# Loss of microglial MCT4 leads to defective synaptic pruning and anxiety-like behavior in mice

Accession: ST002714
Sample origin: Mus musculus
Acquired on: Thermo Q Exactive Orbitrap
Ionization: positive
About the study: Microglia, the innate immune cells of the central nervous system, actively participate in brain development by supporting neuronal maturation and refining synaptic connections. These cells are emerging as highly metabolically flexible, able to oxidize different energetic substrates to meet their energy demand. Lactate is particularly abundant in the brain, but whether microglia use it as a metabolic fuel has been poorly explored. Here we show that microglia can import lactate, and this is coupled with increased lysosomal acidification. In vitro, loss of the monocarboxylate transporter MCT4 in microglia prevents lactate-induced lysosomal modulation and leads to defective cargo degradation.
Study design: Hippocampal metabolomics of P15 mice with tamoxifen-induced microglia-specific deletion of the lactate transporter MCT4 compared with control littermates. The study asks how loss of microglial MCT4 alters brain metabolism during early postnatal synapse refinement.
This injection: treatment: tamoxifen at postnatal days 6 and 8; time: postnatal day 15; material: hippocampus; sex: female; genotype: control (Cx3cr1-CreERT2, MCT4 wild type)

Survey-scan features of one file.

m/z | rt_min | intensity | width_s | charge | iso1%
173.079 | 3.04 | 6.0e3 | 4 | - | -
788.522 | 3.04 | 5.7e3 | 7 | - | -
85.393 | 3.04 | 5.6e3 | 8 | - | -
342.337 | 3.04 | 5.5e3 | 4 | - | -
407.756 | 3.04 | 5.5e3 | 3 | - | -
368.426 | 3.04 | 4.8e3 | 4 | - | -
230.248 | 3.04 | 4.7e3 | 8 | - | -
118.123 | 3.04 | 4.7e3 | 6 | - | -
189.053 | 3.04 | 4.5e3 | 8 | - | -
406.330 | 3.04 | 3.7e3 | 3 | - | -
666.604 | 3.04 | 3.5e3 | 8 | - | -
401.727 | 3.04 | 3.4e3 | 4 | - | -
84.911 | 3.04 | 3.2e3 | 4 | - | -
83.280 | 3.04 | 3.1e3 | 7 | - | -
84.395 | 3.04 | 3.0e3 | 4 | - | -
136.048 | 3.04 | 2.9e3 | 5 | - | -
172.103 | 3.04 | 2.8e3 | 19 | - | -
85.169 | 3.04 | 2.8e3 | 3 | - | -
85.505 | 3.04 | 2.7e3 | 7 | - | -
89.507 | 3.05 | 3.7e3 | 3 | - | -
110.020 | 3.06 | 6.0e4 | 8 | - | -
102.068 | 3.06 | 5.3e3 | 23 | - | -
101.074 | 3.07 | 4.4e3 | 6 | - | -
138.058 | 3.07 | 3.7e3 | 10 | - | -
104.107 | 3.08 | 9.2e4 | 3 | - | -
87.836 | 3.08 | 2.6e3 | 2 | - | -
74.071 | 3.09 | 1.1e5 | 2 | 1 | 2
112.018 | 3.09 | 4.9e3 | 3 | - | -
172.153 | 3.09 | 4.6e3 | 10 | - | -
426.823 | 3.09 | 3.8e3 | 7 | - | -
643.588 | 3.09 | 2.7e3 | 14 | - | -
110.020 | 3.10 | 4.7e4 | 3 | - | -
399.326 | 3.10 | 5.3e3 | 2 | - | -
89.953 | 3.10 | 3.0e3 | 7 | - | -
523.359 | 3.11 | 6.5e3 | 19 | - | -
822.531 | 3.11 | 2.8e3 | 4 | - | -
146.975 | 3.11 | 2.7e3 | 6 | - | -
100.076 | 3.12 | 4.3e3 | 10 | - | -
101.068 | 3.12 | 3.4e3 | 12 | - | -
296.295 | 3.13 | 4.0e3 | 2 | - | -
84.044 | 3.14 | 3.4e4 | 10 | - | -
663.454 | 3.14 | 1.3e4 | 8 | 1 | 53
365.321 | 3.14 | 1.0e4 | 2 | - | -
152.022 | 3.14 | 5.9e3 | 6 | - | -
115.070 | 3.14 | 5.2e3 | 6 | - | -
368.280 | 3.14 | 4.9e3 | 8 | 1 | 33
685.436 | 3.14 | 4.4e3 | 12 | 1 | 41
89.507 | 3.14 | 4.2e3 | 4 | - | -
680.481 | 3.14 | 3.9e3 | 8 | - | -
81.617 | 3.14 | 3.5e3 | 6 | - | -
81.505 | 3.14 | 3.3e3 | 10 | - | -
701.410 | 3.14 | 2.8e3 | 11 | - | -
89.729 | 3.14 | 2.7e3 | 4 | - | -
381.316 | 3.17 | 2.9e4 | 4 | 1 | 29
89.841 | 3.17 | 4.1e3 | 9 | - | -
89.953 | 3.17 | 2.7e3 | 11 | - | -
81.045 | 3.18 | 9.0e4 | 2 | - | -
140.082 | 3.18 | 5.5e4 | 2 | - | -
100.063 | 3.18 | 3.4e4 | 3 | - | -
99.055 | 3.18 | 3.2e4 | 4 | - | -
85.040 | 3.18 | 3.0e4 | 3 | - | -
98.071 | 3.18 | 1.3e4 | 2 | - | -
71.061 | 3.18 | 1.2e4 | 3 | - | -
117.066 | 3.18 | 5.8e3 | 3 | - | -
84.284 | 3.18 | 2.8e3 | 5 | - | -
84.044 | 3.20 | 4.6e4 | 3 | - | -
102.074 | 3.20 | 2.8e4 | 35 | 1 | 8
330.337 | 3.20 | 4.1e3 | 15 | - | -
101.075 | 3.20 | 4.1e3 | 9 | - | -
385.347 | 3.21 | 2.0e4 | 2 | - | -
179.093 | 3.21 | 2.0e4 | 4 | - | -
367.336 | 3.21 | 1.4e4 | 2 | 1 | 34
148.087 | 3.21 | 5.5e3 | 2 | - | -
525.375 | 3.21 | 3.1e3 | 17 | - | -
105.042 | 3.22 | 3.9e5 | 16 | - | -
104.107 | 3.22 | 9.1e4 | 2 | - | -
110.020 | 3.22 | 4.9e4 | 9 | - | -
102.091 | 3.22 | 2.4e4 | 15 | - | -
109.522 | 3.22 | 3.2e3 | 17 | - | -
69.045 | 3.23 | 1.1e5 | 3 | - | -
138.058 | 3.23 | 5.2e3 | 8 | - | -
229.137 | 3.23 | 2.8e3 | 6 | - | -
81.045 | 3.24 | 2.5e5 | 2 | - | -
124.087 | 3.24 | 1.9e5 | 15 | - | -
113.071 | 3.24 | 1.8e5 | 2 | 1 | 5
100.063 | 3.24 | 1.1e5 | 2 | 1 | 5
85.040 | 3.24 | 1.1e5 | 2 | - | -
99.055 | 3.24 | 8.1e4 | 2 | - | -
71.061 | 3.24 | 4.1e4 | 2 | - | -
179.093 | 3.24 | 3.2e4 | 2 | - | -
95.060 | 3.24 | 2.7e4 | 2 | - | -
365.321 | 3.24 | 1.9e4 | 5 | - | -
98.071 | 3.24 | 1.8e4 | 3 | - | -
117.066 | 3.24 | 1.5e4 | 2 | - | -
166.098 | 3.24 | 9.5e3 | 4 | - | -
97.076 | 3.24 | 9.0e3 | 3 | - | -
120.056 | 3.24 | 8.0e3 | 2 | - | -
75.055 | 3.24 | 6.0e3 | 3 | - | -
94.053 | 3.24 | 5.5e3 | 2 | - | -
81.393 | 3.24 | 5.3e3 | 4 | - | -
127.087 | 3.24 | 4.6e3 | 4 | - | -
87.092 | 3.24 | 3.9e3 | 3 | - | -
120.048 | 3.25 | 4.9e3 | 7 | - | -
110.522 | 3.25 | 4.3e3 | 7 | - | -
89.507 | 3.26 | 3.0e3 | 3 | - | -
69.045 | 3.27 | 1.9e5 | 4 | - | -
153.139 | 3.27 | 1.6e5 | 8 | - | -
104.107 | 3.27 | 1.5e5 | 2 | 1 | 5
114.066 | 3.27 | 1.1e5 | 2 | - | -
74.071 | 3.27 | 1.1e5 | 2 | - | -
132.077 | 3.27 | 5.6e4 | 9 | 1 | 5
116.107 | 3.27 | 5.1e4 | 18 | 1 | 10
122.925 | 3.27 | 4.7e4 | 2 | - | -
86.097 | 3.27 | 4.4e4 | 2 | - | -
79.990 | 3.27 | 4.2e4 | 2 | - | -
118.086 | 3.27 | 2.2e4 | 12 | - | -
105.954 | 3.27 | 1.7e4 | 4 | - | -
106.951 | 3.27 | 1.4e4 | 2 | - | -
274.873 | 3.27 | 1.4e4 | 7 | - | -
194.118 | 3.27 | 1.2e4 | 13 | - | -
359.241 | 3.27 | 1.1e4 | 4 | - | -
152.022 | 3.27 | 1.0e4 | 2 | - | -
108.081 | 3.27 | 1.0e4 | 3 | - | -
88.112 | 3.27 | 9.3e3 | 3 | - | -
156.042 | 3.27 | 7.8e3 | 7 | - | -
372.233 | 3.27 | 7.5e3 | 6 | 1 | 34
190.912 | 3.27 | 7.3e3 | 6 | - | -
124.923 | 3.27 | 7.0e3 | 3 | - | -
94.065 | 3.27 | 7.0e3 | 4 | - | -
846.542 | 3.27 | 6.2e3 | 12 | - | -
366.324 | 3.27 | 6.2e3 | 7 | - | -
135.067 | 3.27 | 5.9e3 | 4 | - | -
110.060 | 3.27 | 5.4e3 | 13 | - | -
81.988 | 3.27 | 5.2e3 | 4 | - | -
130.050 | 3.27 | 4.4e3 | 4 | - | -
404.151 | 3.27 | 3.2e3 | 2 | - | -
494.810 | 3.27 | 3.0e3 | 18 | - | -
102.034 | 3.27 | 3.0e3 | 2 | - | -
174.938 | 3.27 | 2.9e3 | 5 | - | -
252.175 | 3.27 | 2.8e3 | 8 | - | -
170.091 | 3.27 | 2.8e3 | 3 | - | -
103.955 | 3.28 | 3.8e4 | 5 | - | -
820.526 | 3.28 | 1.5e4 | 5 | 1 | 44
284.295 | 3.29 | 2.4e4 | 2 | 1 | 26
310.311 | 3.31 | 3.1e4 | 2 | 1 | 31
105.038 | 3.31 | 5.3e3 | 6 | - | -
798.542 | 3.33 | 2.5e4 | 3 | 1 | 50
796.526 | 3.33 | 1.2e4 | 8 | 1 | 58
290.847 | 3.33 | 6.7e3 | 4 | - | -
786.507 | 3.33 | 5.8e3 | 9 | - | -
173.079 | 3.33 | 5.5e3 | 3 | - | -
344.201 | 3.33 | 5.4e3 | 4 | - | -
566.551 | 3.33 | 4.5e3 | 5 | - | -
153.139 | 3.34 | 1.7e5 | 4 | - | -
104.107 | 3.34 | 8.8e4 | 2 | - | -
86.097 | 3.34 | 3.1e4 | 2 | - | -
122.925 | 3.34 | 2.3e4 | 2 | - | -
770.511 | 3.34 | 1.9e4 | 9 | 1 | 56
105.954 | 3.34 | 1.7e4 | 4 | - | -
767.543 | 3.34 | 1.3e4 | 3 | - | -
84.057 | 3.34 | 1.1e4 | 3 | - | -
772.525 | 3.34 | 8.9e3 | 5 | - | -
258.900 | 3.34 | 8.9e3 | 2 | - | -
812.521 | 3.34 | 8.3e3 | 3 | 1 | 54
746.606 | 3.34 | 8.0e3 | 5 | - | -
87.062 | 3.34 | 5.5e3 | 4 | - | -
463.332 | 3.34 | 4.6e3 | 4 | - | -
388.306 | 3.34 | 4.0e3 | 5 | - | -
89.617 | 3.34 | 3.8e3 | 5 | - | -
530.325 | 3.34 | 3.8e3 | 3 | - | -
89.841 | 3.34 | 3.7e3 | 4 | - | -
151.123 | 3.34 | 3.4e3 | 3 | - | -
89.393 | 3.34 | 2.9e3 | 7 | - | -
83.168 | 3.34 | 2.9e3 | 3 | - | -
818.062 | 3.34 | 2.8e3 | 5 | 1 | 61
510.784 | 3.34 | 2.8e3 | 11 | - | -
779.542 | 3.34 | 2.6e3 | 5 | - | -
74.071 | 3.34 | 8.2e4 | 2 | - | -
89.069 | 3.34 | 2.2e4 | 12 | - | -
383.331 | 3.35 | 6.2e3 | 2 | - | -
588.533 | 3.35 | 2.7e3 | 10 | - | -
81.045 | 3.36 | 1.3e5 | 2 | - | -
140.082 | 3.36 | 6.0e4 | 2 | - | -
100.063 | 3.36 | 5.4e4 | 2 | 1 | 5
99.055 | 3.36 | 4.1e4 | 2 | - | -
179.093 | 3.36 | 2.5e4 | 2 | - | -
83.057 | 3.36 | 8.1e3 | 3 | - | -
110.522 | 3.36 | 3.4e3 | 3 | - | -
113.071 | 3.37 | 1.2e5 | 6 | 1 | 5
71.061 | 3.37 | 1.7e4 | 2 | - | -
72.068 | 3.37 | 1.6e4 | 3 | - | -
85.076 | 3.37 | 1.3e4 | 5 | - | -
98.071 | 3.37 | 9.9e3 | 3 | - | -
124.051 | 3.37 | 7.5e3 | 4 | - | -
75.055 | 3.37 | 5.3e3 | 2 | - | -
87.092 | 3.37 | 5.1e3 | 3 | - | -
89.507 | 3.37 | 3.6e3 | 4 | - | -
90.977 | 3.39 | 1.3e5 | 6 | - | -
84.057 | 3.39 | 9.6e3 | 2 | - | -
336.326 | 3.39 | 7.5e3 | 3 | - | -
